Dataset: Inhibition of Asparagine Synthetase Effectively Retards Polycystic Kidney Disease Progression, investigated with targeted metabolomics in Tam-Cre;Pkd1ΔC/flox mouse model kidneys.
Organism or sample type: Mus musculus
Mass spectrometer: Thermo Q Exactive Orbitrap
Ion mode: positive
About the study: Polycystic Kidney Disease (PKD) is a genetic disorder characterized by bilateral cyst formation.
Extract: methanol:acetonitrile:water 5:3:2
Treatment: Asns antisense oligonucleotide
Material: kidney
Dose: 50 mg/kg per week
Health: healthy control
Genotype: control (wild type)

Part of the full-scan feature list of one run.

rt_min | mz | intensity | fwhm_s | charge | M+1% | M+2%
3.22 | 704.978 | 4.8e5 | 2 | 2 | 69 | -
3.22 | 99.092 | 4.3e5 | 6 | - | - | -
3.22 | 72.081 | 2.1e5 | 3 | - | - | -
3.23 | 623.453 | 1.2e6 | 2 | 2 | 58 | -
3.23 | 625.930 | 5.2e5 | 2 | 2 | 74 | -
3.24 | 680.487 | 1.3e6 | 2 | 2 | 68 | -
3.24 | 144.982 | 8.8e5 | 8 | - | - | -
3.24 | 682.964 | 5.5e5 | 2 | 2 | 70 | -
3.25 | 601.440 | 1.0e6 | 2 | 2 | 61 | -
3.25 | 610.184 | 5.6e5 | 14 | - | - | -
3.25 | 603.917 | 4.3e5 | 2 | 2 | 66 | -
3.25 | 660.951 | 4.6e5 | 2 | 2 | 71 | -
3.25 | 628.195 | 2.2e5 | 2 | 1 | 49 | -
3.27 | 658.474 | 1.1e6 | 2 | 2 | 73 | -
3.27 | 579.426 | 9.2e5 | 2 | 2 | 59 | -
3.27 | 581.904 | 3.5e5 | 2 | 2 | 78 | -
3.27 | 661.955 | 1.6e5 | 2 | - | - | -
3.27 | 110.522 | 1.1e5 | 4 | - | - | -
3.27 | 611.185 | 3.3e5 | 14 | 1 | 55 | -
3.28 | 636.461 | 9.2e5 | 2 | 2 | 70 | -
3.28 | 344.262 | 3.5e5 | 3 | 1 | 21 | -
3.28 | 638.938 | 3.5e5 | 2 | 2 | 71 | -
3.29 | 140.082 | 1.7e6 | 1 | - | - | -
3.29 | 87.092 | 1.6e6 | 1 | - | - | -
3.29 | 128.118 | 1.5e6 | 1 | - | - | -
3.29 | 126.103 | 1.1e6 | 1 | - | - | -
3.29 | 122.071 | 7.0e5 | 5 | 1 | 6 | -
3.29 | 95.061 | 6.3e5 | 5 | 1 | 5 | -
3.29 | 557.413 | 6.0e5 | 2 | 2 | 68 | -
3.29 | 151.098 | 4.0e5 | 1 | - | - | -
3.29 | 138.103 | 3.8e5 | 2 | - | - | -
3.29 | 98.071 | 3.7e5 | 5 | - | - | -
3.29 | 85.040 | 2.6e5 | 10 | - | - | -
3.29 | 559.891 | 2.5e5 | 2 | 2 | 58 | -
3.29 | 96.056 | 2.5e5 | 5 | - | - | -
3.29 | 109.076 | 2.2e5 | 5 | - | - | -
3.29 | 101.108 | 1.9e5 | 5 | - | - | -
3.29 | 148.087 | 1.9e5 | 5 | - | - | -
3.29 | 138.066 | 1.7e5 | 5 | - | - | -
3.29 | 120.056 | 1.7e5 | 2 | - | - | -
3.29 | 175.098 | 1.6e5 | 2 | - | - | -
3.29 | 154.134 | 1.3e5 | 5 | - | - | -
3.29 | 142.134 | 1.2e5 | 2 | - | - | -
3.29 | 154.097 | 1.2e5 | 9 | - | - | -
3.29 | 123.079 | 1.7e6 | 4 | 1 | 5 | -
3.29 | 614.447 | 7.1e5 | 2 | 2 | 69 | -
3.29 | 125.090 | 4.1e5 | 5 | - | - | -
3.29 | 107.061 | 3.7e5 | 5 | - | - | -
3.29 | 82.053 | 3.0e5 | 2 | - | - | -
3.29 | 108.068 | 2.2e5 | 5 | - | - | -
3.29 | 160.074 | 1.8e5 | 11 | - | - | -
3.29 | 427.339 | 1.7e5 | 4 | 1 | 21 | -
3.29 | 149.095 | 1.3e5 | 5 | - | - | -
3.29 | 79.029 | 1.2e5 | 41 | - | - | -
3.30 | 616.925 | 3.1e5 | 2 | 2 | 70 | -
3.31 | 535.400 | 4.9e5 | 2 | 2 | 55 | -
3.31 | 422.384 | 1.4e5 | 4 | 1 | 21 | -
3.31 | 537.878 | 2.1e5 | 2 | 2 | 63 | -
3.32 | 592.434 | 5.2e5 | 2 | 2 | 56 | -
3.32 | 594.912 | 2.4e5 | 2 | 2 | 58 | -
3.33 | 513.387 | 3.2e5 | 2 | 2 | 59 | -
3.33 | 515.865 | 1.7e5 | 2 | 2 | 51 | -
3.33 | 97.076 | 1.1e6 | 3 | - | - | -
3.33 | 101.071 | 9.0e5 | 5 | - | - | -
3.33 | 136.087 | 4.2e5 | 3 | - | - | -
3.33 | 570.421 | 4.1e5 | 2 | 2 | 64 | -
3.33 | 96.068 | 3.3e5 | 3 | - | - | -
3.33 | 572.899 | 1.8e5 | 2 | 2 | 67 | -
3.33 | 135.079 | 1.8e5 | 2 | - | - | -
3.33 | 140.082 | 1.4e6 | 4 | 1 | 7 | -
3.33 | 121.064 | 1.5e5 | 5 | - | - | -
3.33 | 72.044 | 1.3e5 | 3 | - | - | -
3.34 | 491.374 | 2.3e5 | 2 | 2 | 54 | -
3.35 | 70.065 | 4.5e5 | 5 | - | - | -
3.36 | 548.408 | 3.0e5 | 2 | 2 | 77 | -
3.36 | 493.852 | 1.5e5 | 2 | 2 | 43 | -
3.36 | 550.886 | 1.4e5 | 3 | 2 | 53 | -
3.38 | 526.395 | 1.3e5 | 3 | 2 | 77 | -
3.38 | 123.079 | 9.3e5 | 1 | - | - | -
3.39 | 144.982 | 9.9e5 | 18 | - | - | -
3.39 | 111.020 | 5.3e5 | 12 | - | - | -
3.40 | 540.159 | 1.5e5 | 8 | 1 | 29 | -
3.40 | 519.139 | 1.3e5 | 8 | - | - | -
3.40 | 541.121 | 2.1e5 | 8 | 1 | 52 | -
3.41 | 128.118 | 1.3e6 | 1 | - | - | -
3.41 | 125.107 | 2.0e5 | 2 | - | - | -
3.41 | 123.079 | 1.1e6 | 4 | - | - | -
3.41 | 96.068 | 3.5e5 | 4 | - | - | -
3.41 | 557.095 | 1.7e5 | 7 | 1 | 40 | 28
3.41 | 454.293 | 1.4e5 | 8 | - | - | -
3.41 | 135.079 | 1.3e5 | 4 | - | - | -
3.42 | 175.098 | 1.5e5 | 5 | - | - | -
3.42 | 115.087 | 1.5e5 | 2 | - | - | -
3.42 | 87.092 | 1.5e6 | 2 | - | - | -
3.42 | 110.071 | 1.4e6 | 2 | - | - | -
3.42 | 128.118 | 1.3e6 | 1 | - | - | -
3.42 | 97.076 | 1.2e6 | 2 | - | - | -
3.42 | 126.103 | 9.5e5 | 2 | - | - | -
3.42 | 101.071 | 9.4e5 | 2 | - | - | -
3.42 | 131.082 | 3.0e5 | 2 | - | - | -
3.42 | 129.066 | 2.8e5 | 2 | - | - | -
3.42 | 121.064 | 1.6e5 | 4 | - | - | -
3.42 | 142.098 | 1.2e5 | 5 | - | - | -
3.42 | 137.082 | 1.2e5 | 4 | - | - | -
3.46 | 111.020 | 4.6e5 | 4 | - | - | -
3.47 | 128.118 | 1.2e6 | 1 | - | - | -
3.47 | 99.092 | 3.8e5 | 2 | - | - | -
3.47 | 113.107 | 3.3e5 | 1 | - | - | -
3.49 | 123.079 | 1.1e6 | 1 | - | - | -
3.49 | 96.068 | 3.7e5 | 1 | - | - | -
3.49 | 97.076 | 9.5e5 | 4 | - | - | -
3.49 | 180.124 | 1.1e5 | 4 | - | - | -
3.50 | 310.310 | 4.6e5 | 3 | 1 | 19 | -
3.50 | 680.481 | 3.5e5 | 11 | 1 | 48 | 15
3.50 | 663.454 | 2.5e5 | 12 | 1 | 45 | -
3.50 | 192.124 | 2.0e5 | 4 | - | - | -
3.50 | 706.496 | 1.9e5 | 8 | 1 | 62 | -
3.50 | 708.512 | 1.4e5 | 10 | 1 | 51 | -
3.50 | 110.522 | 1.2e5 | 3 | - | - | -
3.54 | 594.494 | 1.2e5 | 3 | 1 | 41 | -
3.56 | 776.233 | 1.1e5 | 5 | 1 | 72 | 58
3.56 | 685.436 | 4.7e5 | 9 | 1 | 49 | 12
3.56 | 98.071 | 3.2e5 | 3 | - | - | -
3.57 | 100.063 | 2.5e5 | 3 | - | - | -
3.57 | 97.076 | 1.1e6 | 2 | - | - | -
3.57 | 128.118 | 1.1e6 | 2 | - | - | -
3.57 | 175.098 | 1.9e5 | 2 | - | - | -
3.57 | 188.093 | 1.2e5 | 3 | - | - | -
3.57 | 176.093 | 1.1e5 | 4 | - | - | -
3.58 | 70.065 | 3.1e5 | 2 | - | - | -
3.58 | 369.352 | 1.9e6 | 11 | 1 | 29 | -
3.59 | 651.121 | 1.2e5 | 2 | 3 | 77 | -
3.61 | 623.422 | 1.2e5 | 2 | 3 | 66 | -
3.61 | 111.020 | 4.7e5 | 7 | - | - | -
3.61 | 621.770 | 1.3e5 | 3 | 3 | 92 | -
3.62 | 154.134 | 1.4e5 | 4 | - | - | -
3.62 | 142.134 | 1.1e5 | 2 | - | - | -
3.62 | 97.076 | 1.4e6 | 4 | 1 | 5 | -
3.62 | 128.118 | 1.2e6 | 2 | - | - | -
3.62 | 126.103 | 1.0e6 | 5 | - | - | -
3.62 | 112.087 | 7.4e5 | 4 | - | - | -
3.62 | 153.113 | 7.2e5 | 5 | - | - | -
3.62 | 136.087 | 5.0e5 | 2 | - | - | -
3.62 | 138.103 | 3.5e5 | 5 | - | - | -
3.62 | 131.082 | 3.3e5 | 2 | - | - | -
3.62 | 129.066 | 3.0e5 | 4 | - | - | -
3.62 | 109.076 | 2.3e5 | 5 | - | - | -
3.62 | 152.118 | 1.9e5 | 5 | - | - | -
3.62 | 120.056 | 1.8e5 | 2 | - | - | -
3.62 | 108.056 | 1.8e5 | 1 | - | - | -
3.62 | 150.103 | 1.7e5 | 4 | - | - | -
3.62 | 138.066 | 1.7e5 | 3 | - | - | -
3.62 | 178.109 | 1.5e5 | 9 | - | - | -
3.62 | 137.082 | 1.4e5 | 4 | - | - | -
3.62 | 124.051 | 1.2e5 | 2 | - | - | -
3.63 | 607.095 | 1.3e5 | 3 | 3 | 90 | -
3.63 | 608.747 | 1.2e5 | 2 | 3 | 74 | -
3.64 | 123.079 | 1.1e6 | 5 | - | - | -
3.64 | 95.061 | 6.0e5 | 5 | - | - | -
3.64 | 96.068 | 4.0e5 | 2 | - | - | -
3.64 | 121.064 | 1.4e5 | 2 | - | - | -
3.64 | 72.044 | 1.2e5 | 4 | - | - | -
3.65 | 358.277 | 1.6e5 | 4 | 1 | 19 | -
3.65 | 592.420 | 1.7e5 | 4 | 3 | 82 | -
3.65 | 594.071 | 1.2e5 | 3 | 3 | 116 | -
3.66 | 113.107 | 4.1e5 | 1 | - | - | -
3.66 | 194.140 | 1.8e5 | 5 | - | - | -
3.67 | 841.592 | 1.1e5 | 10 | - | - | -
3.67 | 577.744 | 2.0e5 | 4 | 3 | 112 | -
3.67 | 565.055 | 1.5e5 | 3 | - | - | -
3.67 | 579.396 | 1.4e5 | 3 | 3 | 109 | -
3.69 | 563.069 | 2.3e5 | 3 | 3 | 82 | -
3.69 | 564.720 | 2.0e5 | 3 | 1 | 28 | -
3.69 | 814.075 | 1.1e5 | 3 | - | - | -
3.70 | 585.271 | 3.8e5 | 3 | 1 | 30 | -
3.70 | 550.380 | 1.8e5 | 3 | - | - | -
3.70 | 163.098 | 1.1e6 | 9 | 1 | 9 | -
3.70 | 179.093 | 6.6e5 | 5 | 1 | 10 | -
3.70 | 161.082 | 4.8e5 | 4 | - | - | -
3.70 | 151.098 | 4.0e5 | 4 | 1 | 9 | -
3.70 | 176.106 | 2.9e5 | 9 | - | - | -
3.70 | 202.109 | 2.8e5 | 9 | 1 | 14 | -
3.70 | 175.098 | 2.2e5 | 4 | - | - | -
3.70 | 177.113 | 2.1e5 | 9 | - | - | -
3.70 | 160.074 | 2.1e5 | 6 | - | - | -
3.70 | 148.087 | 1.9e5 | 8 | - | - | -
3.70 | 584.263 | 1.8e5 | 3 | - | - | -
3.70 | 190.109 | 1.5e5 | 9 | - | - | -
3.70 | 179.129 | 1.5e5 | 4 | - | - | -
3.70 | 152.082 | 1.5e5 | 3 | - | - | -
3.70 | 174.090 | 1.5e5 | 5 | - | - | -
3.70 | 200.093 | 1.4e5 | 9 | - | - | -
3.70 | 181.145 | 1.3e5 | 9 | - | - | -
3.70 | 115.087 | 1.2e5 | 6 | - | - | -
3.70 | 165.077 | 1.2e5 | 4 | - | - | -
3.70 | 87.092 | 1.7e6 | 2 | - | - | -
3.70 | 111.092 | 9.0e5 | 4 | - | - | -
3.70 | 101.071 | 8.9e5 | 3 | - | - | -
3.70 | 112.087 | 7.4e5 | 4 | - | - | -
3.70 | 99.092 | 4.8e5 | 4 | - | - | -
3.70 | 167.129 | 3.0e5 | 5 | - | - | -
3.70 | 155.129 | 3.0e5 | 9 | - | - | -
3.70 | 548.393 | 2.6e5 | 3 | 3 | 94 | -
3.70 | 140.118 | 2.3e5 | 3 | - | - | -
3.70 | 125.107 | 1.9e5 | 4 | - | - | -
3.70 | 101.108 | 1.8e5 | 4 | - | - | -
3.70 | 135.079 | 1.8e5 | 8 | - | - | -
3.70 | 169.145 | 1.7e5 | 5 | - | - | -
3.70 | 114.103 | 1.6e5 | 5 | - | - | -
3.71 | 128.118 | 1.2e6 | 4 | - | - | -
3.71 | 70.065 | 3.2e5 | 3 | - | - | -
3.71 | 140.082 | 1.5e6 | 4 | 1 | 7 | -
3.71 | 149.082 | 3.9e5 | 9 | - | - | -
3.71 | 550.045 | 2.2e5 | 3 | - | - | -
3.71 | 100.040 | 1.8e5 | 3 | - | - | -
3.71 | 533.718 | 1.8e5 | 3 | 3 | 104 | -
3.71 | 813.574 | 1.4e5 | 3 | - | - | -
3.72 | 391.284 | 1.3e6 | 2 | 1 | 25 | -
3.72 | 413.266 | 9.6e5 | 2 | 1 | 28 | -
3.72 | 791.559 | 2.3e5 | 3 | 2 | 76 | -
3.72 | 535.704 | 2.2e5 | 3 | 3 | 50 | -
3.72 | 175.098 | 1.7e5 | 2 | - | - | -
3.72 | 142.098 | 1.3e5 | 3 | - | - | -
3.72 | 794.038 | 1.1e5 | 3 | 2 | 79 | -
3.72 | 107.061 | 3.7e5 | 4 | - | - | -
3.72 | 100.059 | 1.6e5 | 5 | - | - | -
3.74 | 110.071 | 1.2e6 | 2 | - | - | -
3.74 | 769.546 | 2.6e5 | 3 | 2 | 89 | -
3.74 | 535.370 | 2.6e5 | 3 | - | - | -
3.74 | 90.977 | 7.3e5 | 1 | - | - | -
3.74 | 393.298 | 5.1e5 | 3 | 1 | 27 | -
3.74 | 371.316 | 1.9e5 | 4 | 1 | 24 | -
3.74 | 772.025 | 1.7e5 | 2 | 1 | 45 | -
3.74 | 299.110 | 1.5e5 | 32 | - | - | -
3.74 | 127.087 | 1.1e5 | 6 | - | - | -
3.74 | 217.105 | 2.2e5 | 5 | - | - | -
3.75 | 750.012 | 1.9e5 | 2 | 2 | 87 | -
3.75 | 522.680 | 1.1e5 | 2 | - | - | -
3.75 | 74.096 | 1.5e6 | 3 | - | - | -
3.75 | 520.694 | 2.0e5 | 3 | 3 | 96 | -
3.76 | 90.977 | 1.4e6 | 1 | - | - | -
3.76 | 425.215 | 9.5e5 | 3 | - | - | -
3.76 | 158.964 | 6.1e5 | 2 | - | - | -
3.76 | 243.942 | 2.9e5 | 1 | - | - | -
3.76 | 107.967 | 1.6e5 | 1 | - | - | -
3.76 | 831.572 | 1.3e5 | 1 | - | - | -
3.76 | 762.507 | 1.2e5 | 2 | - | - | -
3.76 | 832.583 | 1.4e6 | 2 | 1 | 46 | -
3.76 | 806.568 | 6.1e5 | 2 | 1 | 59 | -
3.76 | 362.926 | 4.1e5 | 2 | - | - | -
3.76 | 856.583 | 4.0e5 | 2 | 1 | 49 | -
3.76 | 88.112 | 3.9e5 | 2 | - | - | -
3.76 | 774.544 | 3.6e5 | 4 | 1 | 50 | 16
3.76 | 804.551 | 3.5e5 | 3 | - | - | -
3.76 | 747.534 | 3.3e5 | 3 | 2 | 83 | -
3.76 | 430.914 | 3.2e5 | 1 | - | - | -
3.76 | 766.539 | 3.2e5 | 2 | 1 | 43 | -
3.76 | 566.322 | 3.1e5 | 2 | 1 | 35 | -
3.76 | 766.574 | 2.7e5 | 2 | 1 | 58 | -
3.76 | 294.939 | 2.7e5 | 1 | - | - | -
3.76 | 900.571 | 2.1e5 | 1 | 1 | 40 | -
3.76 | 850.555 | 2.0e5 | 2 | - | - | -
3.76 | 216.923 | 2.0e5 | 2 | - | - | -
3.76 | 194.118 | 1.9e5 | 1 | - | - | -
3.76 | 808.077 | 1.8e5 | 1 | 1 | 51 | -
3.76 | 796.076 | 1.6e5 | 1 | 2 | 107 | -
3.76 | 848.536 | 1.6e5 | 1 | - | - | -
3.76 | 141.102 | 1.6e5 | 3 | - | - | -
3.76 | 752.559 | 1.3e5 | 2 | - | - | -
3.76 | 794.566 | 1.2e5 | 2 | 2 | 99 | -
3.76 | 824.537 | 1.2e5 | 2 | 1 | 58 | -
3.76 | 258.146 | 1.2e5 | 2 | - | - | -
3.76 | 813.088 | 1.1e5 | 1 | - | - | -
3.76 | 876.572 | 1.1e5 | 1 | - | - | -
3.76 | 823.578 | 1.1e5 | 2 | 2 | 100 | -
3.76 | 788.521 | 1.1e5 | 2 | - | - | -
3.77 | 102.128 | 2.0e6 | 2 | 1 | 6 | -
3.77 | 782.569 | 1.9e6 | 2 | 1 | 51 | -
3.77 | 808.584 | 1.5e6 | 2 | 1 | 51 | -
3.77 | 780.552 | 1.4e6 | 2 | 1 | 50 | -
3.77 | 756.552 | 1.2e6 | 2 | 1 | 39 | -
3.77 | 834.602 | 1.2e6 | 3 | 1 | 54 | -
3.77 | 101.071 | 1.2e6 | 3 | - | - | -
3.77 | 818.606 | 1.1e6 | 3 | 1 | 55 | 17
3.77 | 544.340 | 9.4e5 | 2 | 1 | 30 | -
3.77 | 768.591 | 8.7e5 | 4 | 1 | 49 | 11
3.77 | 224.988 | 6.7e5 | 1 | - | - | -
3.77 | 165.113 | 6.1e5 | 5 | - | - | -
3.77 | 69.045 | 4.2e5 | 4 | - | - | -
3.77 | 330.204 | 4.0e5 | 1 | - | - | -
3.77 | 88.066 | 3.9e5 | 2 | - | - | -
3.77 | 840.588 | 3.6e5 | 2 | 1 | 53 | 15
3.77 | 790.573 | 3.4e5 | 2 | 1 | 46 | -
3.77 | 725.557 | 3.3e5 | 2 | 1 | 46 | -
3.77 | 289.177 | 3.2e5 | 1 | - | - | -
3.77 | 744.591 | 3.1e5 | 4 | - | - | -
3.77 | 222.112 | 2.6e5 | 1 | - | - | -
3.77 | 130.159 | 2.6e5 | 2 | - | - | -
3.77 | 249.915 | 2.6e5 | 1 | - | - | -
3.77 | 277.910 | 2.5e5 | 1 | - | - | -
3.77 | 345.897 | 2.4e5 | 1 | - | - | -
3.77 | 413.885 | 2.3e5 | 1 | - | - | -
3.77 | 882.560 | 2.2e5 | 1 | 1 | 46 | -
3.77 | 103.955 | 2.1e5 | 1 | - | - | -
3.77 | 789.620 | 2.0e5 | 3 | - | - | -
3.77 | 84.286 | 1.9e5 | 1 | - | - | -
3.77 | 90.067 | 1.8e5 | 2 | - | - | -
3.77 | 158.154 | 1.8e5 | 1 | - | - | -
3.77 | 88.178 | 1.8e5 | 2 | - | - | -
3.77 | 115.123 | 1.7e5 | 2 | - | - | -
3.77 | 84.510 | 1.6e5 | 2 | - | - | -
3.77 | 178.123 | 1.6e5 | 1 | - | - | -
3.77 | 317.903 | 1.5e5 | 1 | - | - | -
3.77 | 103.087 | 1.4e5 | 5 | - | - | -
3.77 | 798.541 | 1.4e5 | 1 | - | - | -
3.77 | 754.536 | 1.2e5 | 2 | - | - | -
3.77 | 798.064 | 1.1e5 | 1 | 2 | 143 | -
3.77 | 784.586 | 1.5e6 | 4 | 1 | 47 | -
3.77 | 200.972 | 1.5e6 | 2 | - | - | -
3.77 | 590.322 | 7.0e5 | 1 | 1 | 31 | -
3.77 | 221.994 | 4.8e5 | 1 | - | - | -
3.77 | 353.220 | 4.6e5 | 1 | - | - | -
3.77 | 194.154 | 3.9e5 | 3 | - | - | -
3.77 | 121.966 | 3.7e5 | 1 | - | - | -
3.77 | 772.526 | 2.6e5 | 3 | - | - | -
3.77 | 123.964 | 2.4e5 | 1 | - | - | -
3.77 | 831.549 | 2.0e5 | 1 | - | - | -
3.77 | 848.560 | 1.9e5 | 1 | - | - | -
3.77 | 150.128 | 1.6e5 | 2 | - | - | -
3.77 | 441.188 | 1.4e5 | 1 | - | - | -
3.77 | 213.142 | 1.3e5 | 3 | - | - | -
3.78 | 241.204 | 1.9e6 | 1 | - | - | -
3.78 | 118.086 | 1.1e6 | 1 | - | - | -
3.78 | 230.140 | 9.8e5 | 1 | - | - | -
3.78 | 354.932 | 6.5e5 | 2 | - | - | -
3.78 | 315.929 | 4.4e5 | 2 | - | - | -
3.78 | 572.335 | 2.8e5 | 1 | - | - | -
3.78 | 312.633 | 1.3e6 | 1 | 2 | 29 | -
3.78 | 68.993 | 1.1e6 | 1 | - | - | -
3.78 | 291.890 | 6.6e5 | 1 | - | - | -
3.78 | 458.198 | 3.8e5 | 2 | - | - | -
3.78 | 410.724 | 2.6e5 | 2 | - | - | -
3.78 | 208.015 | 2.5e5 | 2 | - | - | -
3.78 | 304.300 | 2.1e5 | 2 | - | - | -
3.79 | 142.991 | 1.8e6 | 2 | 1 | 16 | 13
3.79 | 101.509 | 1.7e6 | 2 | - | - | -
3.79 | 161.970 | 1.6e6 | 1 | - | - | -
3.79 | 133.530 | 1.5e6 | 2 | - | - | -
3.79 | 167.986 | 1.5e6 | 2 | - | - | -
3.79 | 138.995 | 1.5e6 | 4 | - | - | -
3.79 | 424.758 | 1.4e6 | 2 | 2 | 48 | -
3.79 | 117.960 | 1.3e6 | 2 | - | - | -
3.79 | 185.983 | 1.3e6 | 2 | - | - | -
3.79 | 112.517 | 1.3e6 | 2 | - | - | -
3.79 | 311.633 | 1.3e6 | 1 | 2 | 53 | -
3.79 | 143.981 | 1.2e6 | 2 | - | - | -
3.79 | 91.009 | 1.2e6 | 2 | - | - | -
3.79 | 133.033 | 1.1e6 | 2 | - | - | -
3.79 | 417.172 | 1.1e6 | 2 | 1 | 20 | 37
3.79 | 228.008 | 1.1e6 | 2 | - | - | -
3.79 | 181.014 | 1.0e6 | 2 | - | - | -
3.79 | 305.899 | 9.9e5 | 4 | - | - | -
3.79 | 307.900 | 8.5e5 | 1 | - | - | -
3.79 | 108.518 | 8.4e5 | 2 | - | - | -
3.79 | 332.917 | 8.3e5 | 1 | - | - | -
3.79 | 332.911 | 8.3e5 | 1 | - | - | -
3.79 | 113.528 | 8.0e5 | 2 | - | - | -
3.79 | 411.758 | 6.9e5 | 4 | 2 | 60 | -
3.79 | 190.978 | 6.8e5 | 2 | - | - | -
3.79 | 91.006 | 6.7e5 | 1 | - | - | -
3.79 | 101.012 | 6.7e5 | 1 | - | - | -
3.79 | 285.894 | 6.6e5 | 2 | - | - | -
3.79 | 187.981 | 6.6e5 | 2 | - | - | -
3.79 | 334.912 | 6.5e5 | 1 | - | - | -
3.79 | 286.892 | 6.4e5 | 1 | - | - | -
3.79 | 99.011 | 6.3e5 | 2 | - | - | -
3.79 | 293.885 | 6.2e5 | 1 | - | - | -
3.79 | 762.592 | 6.0e5 | 4 | - | - | -
3.79 | 163.965 | 5.8e5 | 2 | - | - | -
3.79 | 101.010 | 5.7e5 | 2 | - | - | -
3.79 | 114.558 | 5.3e5 | 3 | - | - | -
3.79 | 114.526 | 5.3e5 | 1 | - | - | -
3.79 | 211.011 | 4.8e5 | 2 | - | - | -
3.79 | 182.022 | 4.6e5 | 2 | - | - | -
3.79 | 131.034 | 4.5e5 | 2 | - | - | -
3.79 | 83.536 | 4.5e5 | 1 | - | - | -
3.79 | 498.723 | 4.3e5 | 1 | - | - | -
3.79 | 788.614 | 4.3e5 | 4 | - | - | -
3.79 | 102.509 | 4.2e5 | 2 | - | - | -
3.79 | 736.576 | 4.1e5 | 5 | - | - | -
3.79 | 92.005 | 4.1e5 | 2 | - | - | -
3.79 | 133.975 | 3.8e5 | 2 | - | - | -
3.79 | 169.977 | 3.8e5 | 4 | - | - | -
3.79 | 93.503 | 3.7e5 | 1 | - | - | -
3.79 | 70.991 | 3.6e5 | 2 | - | - | -
3.79 | 370.246 | 3.4e5 | 2 | - | - | -
3.79 | 113.515 | 3.1e5 | 2 | - | - | -
3.79 | 725.521 | 2.9e5 | 2 | 2 | 45 | -
3.79 | 106.520 | 2.9e5 | 4 | - | - | -
3.79 | 309.895 | 2.8e5 | 2 | - | - | -
